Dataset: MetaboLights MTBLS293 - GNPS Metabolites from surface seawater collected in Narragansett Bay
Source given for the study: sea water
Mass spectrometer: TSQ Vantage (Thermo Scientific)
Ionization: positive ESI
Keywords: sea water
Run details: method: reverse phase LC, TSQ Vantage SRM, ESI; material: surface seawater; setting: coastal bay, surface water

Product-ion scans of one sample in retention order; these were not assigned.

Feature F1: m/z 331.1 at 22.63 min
# MINOR (below 5%)
98.8 / 150.9 / 193.0 / 229.1 / 295.4 / 314.2
# MODERATE (5-25%)
331.2
# MAJOR (above 25% of base peak)
237.0 / 313.1

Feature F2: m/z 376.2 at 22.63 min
# MODERATE (5-25%)
255.2 / 308.1 / 319.1
# MAJOR (above 25% of base peak)
213.2 / 214.1 / 335.0 / 340.2 / 357.2 / 358.4 / 376.4

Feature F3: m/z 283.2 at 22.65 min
# MINOR (below 5%)
177.0 / 205.1 / 223.1 / 247.1
# MODERATE (5-25%)
133.9 / 211.1 / 265.2 / 283.3
# MAJOR (above 25% of base peak)
197.1 / 209.0

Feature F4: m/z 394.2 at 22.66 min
# MODERATE (5-25%)
151.1 / 200.2 / 255.1 / 281.0 / 312.3 / 348.1 / 365.0 / 373.1 / 376.0
# MAJOR (above 25% of base peak)
394.3

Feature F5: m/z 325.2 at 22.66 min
# MINOR (below 5%)
293.2 / 307.2 / 325.2
# MODERATE (5-25%)
213.1
# MAJOR (above 25% of base peak)
268.2 / 269.1

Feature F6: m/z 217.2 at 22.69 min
# MODERATE (5-25%)
80.8 / 105.0 / 133.0 / 171.0 / 187.0 / 200.1
# MAJOR (above 25% of base peak)
175.0 / 175.8 / 199.0 / 217.1

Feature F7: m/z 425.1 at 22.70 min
# MODERATE (5-25%)
301.6 / 318.8 / 382.1 / 389.2 / 406.2 / 407.9 / 411.2 / 415.3
# MAJOR (above 25% of base peak)
409.9 / 425.1

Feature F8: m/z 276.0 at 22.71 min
# MODERATE (5-25%)
147.1 / 163.2 / 234.1 / 259.0
# MAJOR (above 25% of base peak)
170.0 / 202.2 / 220.0 / 234.9 / 258.2 / 276.3

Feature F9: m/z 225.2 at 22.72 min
# MODERATE (5-25%)
149.2 / 166.1 / 170.0 / 177.0 / 189.2 / 198.3
# MAJOR (above 25% of base peak)
99.9 / 183.9 / 207.1 / 224.9

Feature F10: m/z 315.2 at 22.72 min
# MODERATE (5-25%)
159.1 / 185.1 / 269.3 / 270.0 / 274.0 / 278.9
# MAJOR (above 25% of base peak)
187.1 / 241.4 / 297.1 / 315.3

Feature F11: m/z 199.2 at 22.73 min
# MODERATE (5-25%)
82.9 / 84.0 / 93.9 / 97.1 / 129.2 / 153.2 / 157.9 / 163.1
# MAJOR (above 25% of base peak)
181.1 / 199.2

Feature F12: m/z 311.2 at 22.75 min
# MODERATE (5-25%)
191.0 / 213.2 / 231.1 / 275.1 / 278.8 / 290.1
# MAJOR (above 25% of base peak)
135.0 / 149.0 / 293.2 / 311.4

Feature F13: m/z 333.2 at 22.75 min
# MODERATE (5-25%)
161.2 / 201.2 / 276.0 / 287.2 / 290.6 / 297.2 / 312.8
# MAJOR (above 25% of base peak)
250.9 / 315.1 / 333.2

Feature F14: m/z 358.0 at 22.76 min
# MINOR (below 5%)
272.4 / 315.1 / 339.7 / 341.3
# MODERATE (5-25%)
237.2 / 339.2 / 340.3
# MAJOR (above 25% of base peak)
301.3 / 316.8 / 358.3

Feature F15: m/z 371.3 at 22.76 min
# MODERATE (5-25%)
202.2 / 330.1 / 340.3 / 371.3
# MAJOR (above 25% of base peak)
128.9 / 146.8 / 241.2 / 258.9 / 353.2 / 354.2

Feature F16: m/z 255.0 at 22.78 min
# MODERATE (5-25%)
109.1 / 130.2 / 149.1 / 173.0 / 198.2 / 205.1 / 219.9
# MAJOR (above 25% of base peak)
87.8 / 237.2 / 255.2

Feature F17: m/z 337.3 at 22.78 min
# MODERATE (5-25%)
239.1 / 256.1 / 263.3 / 277.1 / 279.1 / 309.3 / 314.1
# MAJOR (above 25% of base peak)
318.7 / 319.3 / 320.2

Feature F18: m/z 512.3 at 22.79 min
# MAJOR (above 25% of base peak)
322.9 / 325.0 / 431.1 / 466.0 / 468.9 / 476.7 / 482.9 / 483.5 / 494.0 / 512.1

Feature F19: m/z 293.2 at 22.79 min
# MODERATE (5-25%)
148.9 / 203.3 / 247.0 / 251.0 / 281.4
# MAJOR (above 25% of base peak)
219.2 / 220.2 / 251.8 / 275.1 / 293.2

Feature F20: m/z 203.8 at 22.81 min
# MODERATE (5-25%)
148.2 / 159.1
# MAJOR (above 25% of base peak)
143.2 / 147.1 / 157.3 / 161.0 / 171.0 / 185.1 / 186.2 / 204.0

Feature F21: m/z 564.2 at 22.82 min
# MODERATE (5-25%)
194.2 / 331.0 / 340.6 / 390.9 / 564.4
# MAJOR (above 25% of base peak)
335.3 / 482.5 / 523.4 / 544.9 / 545.5

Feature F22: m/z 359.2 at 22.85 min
# MODERATE (5-25%)
276.3 / 313.1 / 318.0 / 318.8 / 321.3 / 323.3 / 330.1 / 340.3
# MAJOR (above 25% of base peak)
341.3 / 359.2

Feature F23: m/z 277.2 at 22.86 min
# MODERATE (5-25%)
171.0 / 189.2 / 235.9 / 256.0 / 277.1
# MAJOR (above 25% of base peak)
173.1 / 191.1 / 192.8 / 235.2 / 259.0

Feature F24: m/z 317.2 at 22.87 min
# MODERATE (5-25%)
223.3 / 225.1 / 243.1 / 253.1 / 263.2 / 271.3
# MAJOR (above 25% of base peak)
245.1 / 281.0 / 299.2 / 317.2

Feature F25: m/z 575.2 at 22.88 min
# MODERATE (5-25%)
213.9 / 321.0 / 321.8 / 343.0
# MAJOR (above 25% of base peak)
239.3 / 257.2 / 318.9 / 349.3 / 556.3 / 557.2

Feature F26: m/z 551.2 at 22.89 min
# MODERATE (5-25%)
198.0 / 289.6 / 325.0 / 331.2 / 524.3 / 528.0 / 532.6 / 542.3
# MAJOR (above 25% of base peak)
215.2 / 533.3

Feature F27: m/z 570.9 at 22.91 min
# MODERATE (5-25%)
318.0 / 347.3 / 365.2 / 504.4 / 536.7 / 554.1 / 563.6
# MAJOR (above 25% of base peak)
316.9 / 319.0 / 555.0

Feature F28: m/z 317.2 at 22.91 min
# MODERATE (5-25%)
213.0 / 244.2 / 246.2 / 258.2 / 260.2 / 264.5 / 276.7 / 297.5
# MAJOR (above 25% of base peak)
216.2 / 300.2

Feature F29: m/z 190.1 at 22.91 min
# MINOR (below 5%)
110.0
# MODERATE (5-25%)
148.2 / 172.1 / 175.0 / 179.1
# MAJOR (above 25% of base peak)
149.0 / 162.0 / 168.8 / 173.1 / 190.1

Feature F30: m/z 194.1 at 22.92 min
# MODERATE (5-25%)
57.9 / 138.0 / 159.2 / 176.2 / 176.9 / 179.0 / 194.1
# MAJOR (above 25% of base peak)
135.0 / 153.0 / 166.0

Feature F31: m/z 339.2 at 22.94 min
# MODERATE (5-25%)
235.3 / 251.2 / 257.1 / 267.4 / 279.1
# MAJOR (above 25% of base peak)
233.2 / 256.2 / 320.6 / 321.3 / 339.3

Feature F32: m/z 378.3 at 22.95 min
# MODERATE (5-25%)
240.2 / 243.1 / 289.1 / 332.9 / 336.7 / 347.0 / 360.2
# MAJOR (above 25% of base peak)
145.0 / 361.0 / 378.4

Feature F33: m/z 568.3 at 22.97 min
# MODERATE (5-25%)
317.6 / 540.6
# MAJOR (above 25% of base peak)
233.2 / 402.0 / 525.9 / 532.8 / 533.4 / 539.1 / 550.5 / 551.0

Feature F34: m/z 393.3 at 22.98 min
# MAJOR (above 25% of base peak)
149.0 / 149.9 / 168.0 / 263.4 / 281.2 / 303.1 / 339.3 / 375.1 / 384.5 / 393.3

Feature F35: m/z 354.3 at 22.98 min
# MODERATE (5-25%)
277.0
# MAJOR (above 25% of base peak)
103.0 / 175.0 / 176.1 / 233.3 / 313.1 / 313.9 / 337.0 / 337.7 / 354.4

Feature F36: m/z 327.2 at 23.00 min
# MODERATE (5-25%)
135.1 / 153.2 / 179.1 / 215.0 / 227.1 / 232.9 / 267.1
# MAJOR (above 25% of base peak)
295.3 / 309.4 / 327.1

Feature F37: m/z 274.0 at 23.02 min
# MINOR (below 5%)
196.0 / 228.9 / 245.2 / 256.1
# MODERATE (5-25%)
259.0 / 274.1
# MAJOR (above 25% of base peak)
167.9 / 246.0

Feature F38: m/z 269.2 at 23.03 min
# MINOR (below 5%)
193.2
# MODERATE (5-25%)
109.0 / 123.1 / 219.4 / 227.2 / 241.1 / 269.3
# MAJOR (above 25% of base peak)
107.0 / 155.0 / 251.1

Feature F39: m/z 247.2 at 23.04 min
# MINOR (below 5%)
173.2 / 230.0
# MODERATE (5-25%)
82.9 / 124.1 / 125.0 / 154.6 / 205.2 / 226.1 / 247.2
# MAJOR (above 25% of base peak)
105.0

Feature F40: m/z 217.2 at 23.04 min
# MODERATE (5-25%)
122.9 / 205.0
# MAJOR (above 25% of base peak)
157.0 / 173.1 / 175.0 / 175.9 / 185.1 / 189.0 / 199.2 / 217.2

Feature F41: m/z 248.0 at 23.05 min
# MINOR (below 5%)
162.3 / 165.0 / 227.1 / 236.2 / 239.2
# MODERATE (5-25%)
105.9 / 124.1 / 230.3
# MAJOR (above 25% of base peak)
105.0 / 248.0

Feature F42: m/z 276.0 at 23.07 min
# MODERATE (5-25%)
194.2 / 204.3 / 215.1 / 257.3
# MAJOR (above 25% of base peak)
169.9 / 193.1 / 234.9 / 240.3 / 258.2 / 276.2

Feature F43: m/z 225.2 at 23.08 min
# MODERATE (5-25%)
109.0 / 167.1 / 179.1 / 183.0 / 189.1 / 197.2 / 225.0
# MAJOR (above 25% of base peak)
100.0 / 183.9 / 207.2

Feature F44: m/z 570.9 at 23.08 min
# MODERATE (5-25%)
318.0 / 318.9 / 415.2 / 471.4 / 487.3 / 516.4 / 543.3 / 554.7 / 555.4
# MAJOR (above 25% of base peak)
316.9

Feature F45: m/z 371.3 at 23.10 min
# MODERATE (5-25%)
111.1 / 240.3 / 284.4 / 335.1
# MAJOR (above 25% of base peak)
129.0 / 147.0 / 259.0 / 299.1 / 353.0 / 371.4

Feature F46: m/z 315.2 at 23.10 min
# MODERATE (5-25%)
165.2 / 185.1 / 195.2 / 259.0
# MAJOR (above 25% of base peak)
187.0 / 241.2 / 255.1 / 269.1 / 297.1 / 315.2

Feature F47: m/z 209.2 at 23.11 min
# MODERATE (5-25%)
111.1 / 121.1 / 131.0 / 167.0 / 167.9 / 181.1 / 194.1
# MAJOR (above 25% of base peak)
127.0 / 191.2 / 209.3

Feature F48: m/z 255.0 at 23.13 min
# MODERATE (5-25%)
130.1 / 172.2 / 185.0 / 213.1 / 214.1 / 234.3 / 236.3 / 255.3
# MAJOR (above 25% of base peak)
87.9 / 237.1

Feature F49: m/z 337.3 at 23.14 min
# MODERATE (5-25%)
185.0 / 233.2 / 241.1 / 267.0 / 291.1 / 301.0 / 337.3
# MAJOR (above 25% of base peak)
227.2 / 319.2 / 320.3

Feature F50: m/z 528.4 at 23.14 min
# MINOR (below 5%)
301.2 / 365.6 / 426.3
# MODERATE (5-25%)
317.2 / 492.0 / 492.7 / 510.2 / 519.8
# MAJOR (above 25% of base peak)
387.4 / 511.2

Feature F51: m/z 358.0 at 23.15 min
# MINOR (below 5%)
217.1 / 273.2 / 299.3
# MODERATE (5-25%)
276.1 / 302.1 / 329.1 / 339.2 / 358.3
# MAJOR (above 25% of base peak)
301.1 / 316.9

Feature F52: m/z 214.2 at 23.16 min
# MINOR (below 5%)
101.9 / 171.1 / 187.1 / 192.9 / 196.0
# MODERATE (5-25%)
158.0 / 173.0 / 186.1
# MAJOR (above 25% of base peak)
130.1 / 214.2

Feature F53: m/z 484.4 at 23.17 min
# MODERATE (5-25%)
233.2 / 247.6 / 306.0 / 322.2 / 368.9 / 411.1 / 453.2 / 466.1 / 484.4
# MAJOR (above 25% of base peak)
467.2

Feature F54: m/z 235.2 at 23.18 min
# MODERATE (5-25%)
129.0 / 145.1 / 165.1 / 193.3 / 193.9 / 198.4 / 207.2 / 217.1 / 235.1
# MAJOR (above 25% of base peak)
179.1

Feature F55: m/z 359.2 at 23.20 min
# MINOR (below 5%)
173.3 / 278.2
# MODERATE (5-25%)
163.3 / 251.2 / 313.3 / 316.7 / 318.0 / 327.9
# MAJOR (above 25% of base peak)
341.1 / 359.3

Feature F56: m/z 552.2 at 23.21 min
# MODERATE (5-25%)
225.2 / 233.2 / 326.2 / 340.1 / 349.4 / 480.3 / 552.5
# MAJOR (above 25% of base peak)
325.2 / 533.1 / 534.2

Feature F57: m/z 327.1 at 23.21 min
# MODERATE (5-25%)
153.1
# MAJOR (above 25% of base peak)
215.0 / 216.0 / 229.0 / 230.1 / 233.1 / 234.0 / 309.2 / 310.1 / 327.2

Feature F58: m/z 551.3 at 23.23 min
# MODERATE (5-25%)
215.2 / 369.3 / 479.2 / 497.2 / 515.2 / 532.4 / 542.0
# MAJOR (above 25% of base peak)
233.1 / 325.1 / 533.2

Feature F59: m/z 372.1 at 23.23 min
# MODERATE (5-25%)
129.0 / 240.8 / 344.3 / 353.3 / 354.3 / 354.9
# MAJOR (above 25% of base peak)
147.1 / 259.0 / 327.1 / 372.4

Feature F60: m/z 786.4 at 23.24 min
# MODERATE (5-25%)
319.0 / 559.3 / 671.7 / 768.6
# MAJOR (above 25% of base peak)
548.0 / 606.9 / 715.2 / 733.4 / 751.1 / 786.4

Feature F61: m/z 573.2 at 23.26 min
# MINOR (below 5%)
273.3 / 289.2 / 341.1 / 512.6 / 535.2
# MODERATE (5-25%)
317.0 / 320.1
# MAJOR (above 25% of base peak)
318.9 / 347.2 / 555.2

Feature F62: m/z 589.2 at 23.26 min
# MODERATE (5-25%)
416.3 / 461.1 / 553.5 / 572.4
# MAJOR (above 25% of base peak)
264.9 / 289.2 / 363.2 / 525.2 / 529.3 / 571.0

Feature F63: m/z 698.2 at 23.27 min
# MAJOR (above 25% of base peak)
288.3 / 368.9 / 386.2 / 388.3 / 436.3 / 445.6 / 493.2 / 514.1 / 552.4 / 679.5

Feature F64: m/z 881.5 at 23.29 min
# MINOR (below 5%)
521.4 / 719.6 / 807.6 / 819.6 / 845.2 / 853.4 / 863.6
# MODERATE (5-25%)
539.4 / 837.4
# MAJOR (above 25% of base peak)
881.4

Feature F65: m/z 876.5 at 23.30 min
# MINOR (below 5%)
497.1 / 551.1 / 690.9 / 761.5 / 797.4
# MODERATE (5-25%)
787.3 / 805.5 / 823.4 / 841.5
# MAJOR (above 25% of base peak)
876.3

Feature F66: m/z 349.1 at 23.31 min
# MODERATE (5-25%)
159.1
# MAJOR (above 25% of base peak)
205.1 / 219.2 / 250.4 / 304.0 / 307.3 / 319.0 / 330.0 / 331.9 / 349.4

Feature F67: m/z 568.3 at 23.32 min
# MODERATE (5-25%)
233.3 / 341.2 / 486.4 / 497.3 / 508.6 / 550.6
# MAJOR (above 25% of base peak)
325.2 / 533.1 / 551.1 / 559.1

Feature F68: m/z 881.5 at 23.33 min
# MODERATE (5-25%)
540.5 / 569.3 / 614.3 / 819.3 / 853.7 / 863.8
# MAJOR (above 25% of base peak)
539.3 / 820.5 / 837.6 / 838.6

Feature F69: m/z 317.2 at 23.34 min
# MODERATE (5-25%)
163.0 / 215.2 / 221.1 / 253.0 / 261.0 / 270.9 / 281.2 / 300.2
# MAJOR (above 25% of base peak)
299.2 / 317.2

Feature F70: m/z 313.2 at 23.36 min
# MINOR (below 5%)
169.1 / 185.0 / 207.1 / 225.0 / 239.1 / 272.2
# MODERATE (5-25%)
232.1 / 267.2 / 295.3
# MAJOR (above 25% of base peak)
313.2

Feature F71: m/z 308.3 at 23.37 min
# MINOR (below 5%)
168.2 / 190.2 / 206.1 / 249.2 / 267.0
# MODERATE (5-25%)
200.3 / 266.3 / 290.1 / 308.3
# MAJOR (above 25% of base peak)
291.1

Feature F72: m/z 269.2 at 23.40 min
# MODERATE (5-25%)
109.0 / 123.0 / 149.0 / 155.1 / 219.2 / 226.9 / 233.1
# MAJOR (above 25% of base peak)
106.8 / 251.1 / 269.1

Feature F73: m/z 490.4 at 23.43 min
# MAJOR (above 25% of base peak)
291.4 / 307.2 / 317.1 / 346.4 / 348.2 / 413.1 / 415.0 / 423.5 / 445.2 / 490.6

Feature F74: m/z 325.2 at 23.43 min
# MINOR (below 5%)
213.1 / 241.1 / 265.5 / 283.0 / 286.5 / 289.2
# MODERATE (5-25%)
268.1 / 307.2 / 325.3
# MAJOR (above 25% of base peak)
269.2

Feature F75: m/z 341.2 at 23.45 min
# MINOR (below 5%)
297.3 / 323.3
# MODERATE (5-25%)
229.1 / 230.0
# MAJOR (above 25% of base peak)
285.1 / 286.1

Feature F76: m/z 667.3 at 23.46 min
# MODERATE (5-25%)
291.4 / 461.3 / 607.4 / 613.5 / 631.4
# MAJOR (above 25% of base peak)
277.5 / 319.1 / 339.4 / 497.6 / 649.3

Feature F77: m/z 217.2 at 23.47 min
# MODERATE (5-25%)
135.0 / 196.3
# MAJOR (above 25% of base peak)
147.1 / 159.1 / 173.2 / 174.9 / 176.0 / 185.0 / 199.1 / 217.2

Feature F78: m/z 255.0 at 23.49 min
# MODERATE (5-25%)
135.0 / 170.1 / 171.2 / 198.1 / 212.6 / 219.2 / 255.2
# MAJOR (above 25% of base peak)
87.9 / 130.1 / 237.1

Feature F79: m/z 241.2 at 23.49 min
# MODERATE (5-25%)
121.1
# MAJOR (above 25% of base peak)
81.0 / 95.1 / 109.1 / 122.9 / 134.9 / 149.1 / 205.1 / 223.1 / 241.1

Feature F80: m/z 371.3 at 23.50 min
# MODERATE (5-25%)
225.2 / 326.2 / 343.2 / 354.0 / 371.4
# MAJOR (above 25% of base peak)
129.0 / 147.0 / 240.8 / 259.2 / 353.1

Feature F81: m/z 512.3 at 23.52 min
# MAJOR (above 25% of base peak)
225.7 / 331.5 / 392.2 / 430.4 / 449.2 / 454.2 / 468.2 / 494.3 / 495.2 / 512.5

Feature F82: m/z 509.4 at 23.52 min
# MODERATE (5-25%)
191.1 / 238.9 / 320.8 / 347.2 / 369.0 / 372.6
# MAJOR (above 25% of base peak)
349.3 / 473.4 / 491.0 / 500.1

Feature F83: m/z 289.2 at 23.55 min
# MODERATE (5-25%)
169.1 / 205.0 / 229.2 / 237.1 / 257.2
# MAJOR (above 25% of base peak)
220.8 / 233.3 / 247.2 / 271.2 / 289.3

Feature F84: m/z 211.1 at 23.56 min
# MINOR (below 5%)
81.0 / 111.0 / 165.1 / 211.1
# MODERATE (5-25%)
136.9
# MAJOR (above 25% of base peak)
155.0 / 193.1

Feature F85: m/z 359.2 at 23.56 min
# MODERATE (5-25%)
125.0 / 251.2 / 278.2 / 313.2 / 317.1 / 318.0 / 323.3 / 328.2
# MAJOR (above 25% of base peak)
341.3 / 359.2

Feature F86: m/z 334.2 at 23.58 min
# MODERATE (5-25%)
161.1 / 293.0
# MAJOR (above 25% of base peak)
172.9 / 253.4 / 281.1 / 299.2 / 316.6 / 317.2 / 333.9 / 334.5

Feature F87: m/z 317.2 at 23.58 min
# MINOR (below 5%)
117.9 / 203.6
# MODERATE (5-25%)
155.1 / 172.9 / 212.2 / 253.1 / 264.4 / 272.3 / 282.2
# MAJOR (above 25% of base peak)
300.2

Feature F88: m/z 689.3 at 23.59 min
# MODERATE (5-25%)
423.0 / 591.4 / 653.2
# MAJOR (above 25% of base peak)
247.0 / 339.1 / 405.3 / 535.2 / 535.9 / 643.2 / 671.1

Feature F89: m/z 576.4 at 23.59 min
# MODERATE (5-25%)
277.3 / 319.3 / 320.1 / 320.9 / 337.2 / 539.4 / 544.4 / 558.2 / 576.1
# MAJOR (above 25% of base peak)
559.3

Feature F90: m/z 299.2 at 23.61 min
# MODERATE (5-25%)
173.1 / 183.2 / 197.1 / 225.1 / 239.2 / 243.1 / 257.0
# MAJOR (above 25% of base peak)
253.2 / 263.2 / 281.2

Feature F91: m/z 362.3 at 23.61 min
# MAJOR (above 25% of base peak)
250.9 / 263.2 / 288.7 / 291.4 / 305.3 / 319.2 / 320.3 / 320.9 / 345.0 / 362.3

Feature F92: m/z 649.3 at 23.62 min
# MODERATE (5-25%)
307.5 / 433.3 / 498.1 / 503.3 / 587.2 / 613.3
# MAJOR (above 25% of base peak)
259.0 / 333.1 / 432.4 / 577.3

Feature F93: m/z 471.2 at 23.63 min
# MODERATE (5-25%)
187.2 / 384.3 / 415.2 / 425.3 / 429.3 / 450.1
# MAJOR (above 25% of base peak)
218.0 / 430.1 / 447.9 / 453.2

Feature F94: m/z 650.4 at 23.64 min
# MAJOR (above 25% of base peak)
239.2 / 261.4 / 333.9 / 439.1 / 462.4 / 491.2 / 582.8 / 602.6 / 632.6 / 650.6

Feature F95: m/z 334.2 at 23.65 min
# MODERATE (5-25%)
132.9 / 167.4 / 172.9 / 254.1 / 277.1
# MAJOR (above 25% of base peak)
148.9 / 264.3 / 300.1 / 317.2 / 318.0

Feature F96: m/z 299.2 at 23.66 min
# MODERATE (5-25%)
172.3 / 186.3 / 226.1 / 253.3 / 255.2 / 257.1 / 264.3
# MAJOR (above 25% of base peak)
254.2 / 281.1 / 282.2

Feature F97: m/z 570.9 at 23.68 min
# MINOR (below 5%)
505.3
# MODERATE (5-25%)
317.9 / 395.2 / 412.2 / 544.5 / 554.0 / 554.7 / 555.5
# MAJOR (above 25% of base peak)
317.0 / 318.9

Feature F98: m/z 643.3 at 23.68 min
# MODERATE (5-25%)
319.1 / 407.4 / 458.1 / 489.4 / 509.1 / 597.6
# MAJOR (above 25% of base peak)
539.4 / 569.7 / 579.0 / 625.0

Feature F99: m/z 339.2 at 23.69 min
# MODERATE (5-25%)
254.5 / 297.0 / 321.9
# MAJOR (above 25% of base peak)
217.1 / 233.1 / 256.4 / 275.1 / 279.7 / 311.1 / 321.1

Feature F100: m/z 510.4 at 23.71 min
# MODERATE (5-25%)
251.2 / 285.2 / 372.5 / 433.1
# MAJOR (above 25% of base peak)
450.0 / 465.3 / 491.9 / 492.5 / 501.3 / 510.5

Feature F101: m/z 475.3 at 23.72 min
# MINOR (below 5%)
392.1 / 433.4
# MODERATE (5-25%)
278.8 / 394.3 / 414.3 / 417.2 / 432.2 / 457.3
# MAJOR (above 25% of base peak)
313.4 / 475.3

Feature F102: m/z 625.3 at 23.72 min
# MINOR (below 5%)
207.1 / 553.2 / 569.0
# MODERATE (5-25%)
373.1 / 391.3 / 479.3 / 543.5 / 589.4 / 607.3
# MAJOR (above 25% of base peak)
433.2

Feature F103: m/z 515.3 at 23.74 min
# MAJOR (above 25% of base peak)
310.4 / 405.2 / 408.4 / 427.2 / 450.9 / 455.0 / 479.3 / 487.2 / 496.8 / 515.5

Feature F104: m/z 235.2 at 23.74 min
# MINOR (below 5%)
124.0
# MAJOR (above 25% of base peak)
179.1 / 180.0

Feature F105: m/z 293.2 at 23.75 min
# MINOR (below 5%)
148.8 / 219.0 / 220.0 / 278.0 / 293.3
# MODERATE (5-25%)
177.0 / 181.1 / 213.0 / 275.2
# MAJOR (above 25% of base peak)
121.0

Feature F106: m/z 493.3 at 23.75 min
# MODERATE (5-25%)
215.3 / 362.0 / 381.3 / 447.2 / 456.8 / 463.5
# MAJOR (above 25% of base peak)
360.8 / 411.1 / 475.2 / 493.4

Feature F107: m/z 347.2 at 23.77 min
# MODERATE (5-25%)
118.1 / 119.1 / 217.1 / 238.0 / 279.2 / 301.2
# MAJOR (above 25% of base peak)
264.3 / 310.7 / 329.3 / 347.0

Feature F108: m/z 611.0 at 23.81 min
# MINOR (below 5%)
295.2 / 357.8 / 408.2 / 459.3 / 553.3 / 570.1
# MODERATE (5-25%)
316.9 / 357.1
# MAJOR (above 25% of base peak)
318.0 / 318.9

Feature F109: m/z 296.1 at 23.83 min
# MINOR (below 5%)
138.9
# MODERATE (5-25%)
219.0 / 296.1
# MAJOR (above 25% of base peak)
217.0 / 218.0

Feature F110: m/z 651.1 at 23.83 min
# MINOR (below 5%)
398.0 / 651.4
# MODERATE (5-25%)
374.7
# MAJOR (above 25% of base peak)
357.0

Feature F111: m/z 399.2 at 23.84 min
# MINOR (below 5%)
382.3 / 383.2 / 399.2
# MODERATE (5-25%)
200.0 / 359.2
# MAJOR (above 25% of base peak)
199.0 / 299.1 / 300.1

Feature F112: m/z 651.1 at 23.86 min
# MINOR (below 5%)
377.5 / 577.0 / 614.8 / 635.4
# MODERATE (5-25%)
360.2 / 376.6 / 620.6
# MAJOR (above 25% of base peak)
357.0 / 358.1 / 359.0

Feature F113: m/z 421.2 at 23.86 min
# MODERATE (5-25%)
146.9 / 203.0 / 221.0
# MAJOR (above 25% of base peak)
321.1 / 322.1

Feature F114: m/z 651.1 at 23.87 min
# MINOR (below 5%)
449.5
# MODERATE (5-25%)
359.1 / 375.9 / 584.1 / 593.7 / 633.4 / 634.0 / 651.2
# MAJOR (above 25% of base peak)
357.0 / 358.1

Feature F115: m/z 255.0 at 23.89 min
# MODERATE (5-25%)
149.2 / 185.1 / 196.0 / 213.1 / 234.0 / 236.2 / 255.4
# MAJOR (above 25% of base peak)
88.0 / 130.1 / 237.1

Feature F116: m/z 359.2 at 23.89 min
# MODERATE (5-25%)
233.0 / 284.3 / 286.4 / 317.9 / 322.7 / 331.2 / 332.2 / 342.1
# MAJOR (above 25% of base peak)
341.2 / 359.2

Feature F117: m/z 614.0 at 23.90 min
# MODERATE (5-25%)
178.1 / 317.1 / 360.9 / 568.1 / 578.5 / 595.1 / 608.0
# MAJOR (above 25% of base peak)
318.9 / 319.9 / 387.0

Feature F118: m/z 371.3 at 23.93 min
# MODERATE (5-25%)
111.0 / 220.1 / 221.9 / 330.0
# MAJOR (above 25% of base peak)
128.9 / 147.0 / 241.0 / 259.1 / 353.3 / 371.2
